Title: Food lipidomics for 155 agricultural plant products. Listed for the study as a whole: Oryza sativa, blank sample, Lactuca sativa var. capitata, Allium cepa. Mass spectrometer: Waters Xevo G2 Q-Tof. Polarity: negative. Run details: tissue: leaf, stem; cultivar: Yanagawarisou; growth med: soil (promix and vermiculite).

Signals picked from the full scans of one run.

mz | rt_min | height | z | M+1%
324.714 | 12.41 | 2.4e2 | - | -
938.533 | 12.42 | 1.6e2 | - | -
144.882 | 12.42 | 2.8e2 | - | -
673.476 | 12.43 | 2.8e2 | - | -
110.036 | 12.43 | 1.8e2 | - | -
219.850 | 12.43 | 1.9e2 | - | -
672.470 | 12.44 | 5.3e2 | - | -
123.054 | 12.44 | 2.5e2 | - | -
158.978 | 12.44 | 4.0e2 | - | -
142.883 | 12.44 | 3.0e2 | - | -
318.720 | 12.44 | 2.0e2 | - | -
815.398 | 12.46 | 1.8e2 | - | -
320.719 | 12.46 | 4.6e2 | - | -
729.427 | 12.46 | 2.7e2 | - | -
757.428 | 12.46 | 2.7e2 | - | -
187.937 | 12.46 | 1.9e2 | - | -
699.494 | 12.46 | 1.7e2 | - | -
150.067 | 12.46 | 1.9e2 | - | -
669.452 | 12.47 | 5.0e2 | - | -
322.713 | 12.47 | 2.9e2 | - | -
123.059 | 12.47 | 1.6e2 | - | -
670.445 | 12.48 | 1.6e2 | - | -
691.434 | 12.48 | 1.7e2 | - | -
130.037 | 12.49 | 1.8e2 | - | -
320.709 | 12.49 | 3.9e2 | - | -
697.476 | 12.50 | 5.4e2 | - | -
158.973 | 12.50 | 2.1e2 | - | -
322.719 | 12.50 | 4.4e2 | - | -
106.042 | 12.50 | 1.9e2 | - | -
187.948 | 12.51 | 1.6e2 | - | -
135.058 | 12.51 | 4.0e2 | - | -
137.009 | 12.51 | 2.0e2 | - | -
756.432 | 12.53 | 3.6e2 | - | -
119.948 | 12.53 | 2.4e2 | - | -
299.203 | 12.53 | 1.6e2 | - | -
694.448 | 12.53 | 4.4e2 | - | -
485.279 | 12.53 | 2.7e2 | - | -
130.042 | 12.53 | 1.7e2 | - | -
144.879 | 12.54 | 3.1e2 | - | -
137.035 | 12.54 | 1.9e2 | - | -
780.449 | 12.55 | 2.9e2 | - | -
187.939 | 12.55 | 2.7e2 | - | -
691.433 | 12.56 | 1.8e2 | - | -
142.881 | 12.56 | 2.0e2 | - | -
158.977 | 12.56 | 3.8e2 | - | -
100.934 | 12.57 | 4.3e2 | - | -
125.038 | 12.58 | 2.0e2 | - | -
670.464 | 12.58 | 2.6e2 | - | -
793.424 | 12.58 | 1.8e2 | - | -
322.719 | 12.58 | 1.8e2 | - | -
106.040 | 12.58 | 1.8e2 | - | -
136.049 | 12.58 | 1.7e2 | - | -
758.471 | 12.59 | 4.4e2 | - | -
734.461 | 12.59 | 1.9e2 | - | -
112.997 | 12.59 | 1.7e2 | - | -
137.006 | 12.59 | 1.7e2 | - | -
691.435 | 12.60 | 4.0e2 | - | -
320.718 | 12.60 | 2.2e2 | - | -
672.462 | 12.61 | 5.0e2 | - | -
144.882 | 12.61 | 2.8e2 | - | -
197.804 | 12.61 | 1.8e2 | - | -
134.034 | 12.62 | 2.3e2 | - | -
182.836 | 12.62 | 1.9e2 | - | -
734.449 | 12.62 | 1.9e2 | - | -
324.709 | 12.63 | 2.7e2 | - | -
769.433 | 12.63 | 1.7e2 | - | -
322.713 | 12.63 | 2.9e2 | - | -
231.936 | 12.64 | 1.6e2 | - | -
770.438 | 12.64 | 1.8e2 | - | -
672.471 | 12.65 | 6.2e2 | - | -
107.025 | 12.65 | 1.6e2 | - | -
158.976 | 12.65 | 3.5e2 | - | -
123.048 | 12.65 | 2.2e2 | - | -
694.452 | 12.66 | 4.1e2 | - | -
100.932 | 12.66 | 3.2e2 | - | -
769.451 | 12.66 | 1.5e2 | - | -
667.430 | 12.66 | 1.7e2 | - | -
769.423 | 12.66 | 5.1e2 | - | -
792.418 | 12.67 | 1.8e2 | - | -
670.446 | 12.68 | 4.2e2 | - | -
124.051 | 12.68 | 2.6e2 | - | -
758.453 | 12.70 | 2.4e2 | - | -
763.448 | 12.70 | 2.1e2 | - | -
144.882 | 12.70 | 3.5e2 | - | -
324.718 | 12.70 | 2.5e2 | - | -
791.409 | 12.71 | 4.3e2 | - | -
100.932 | 12.71 | 3.0e2 | - | -
318.717 | 12.71 | 2.5e2 | - | -
137.034 | 12.71 | 1.6e2 | - | -
697.474 | 12.72 | 6.3e2 | - | -
123.056 | 12.72 | 2.2e2 | - | -
148.050 | 12.72 | 2.1e2 | - | -
674.481 | 12.72 | 3.0e2 | - | -
216.913 | 12.72 | 1.5e2 | - | -
769.428 | 12.73 | 4.5e2 | - | -
673.493 | 12.73 | 3.2e2 | - | -
158.974 | 12.73 | 2.6e2 | - | -
125.033 | 12.73 | 2.0e2 | - | -
691.432 | 12.74 | 2.4e2 | - | -
245.942 | 12.74 | 2.3e2 | - | -
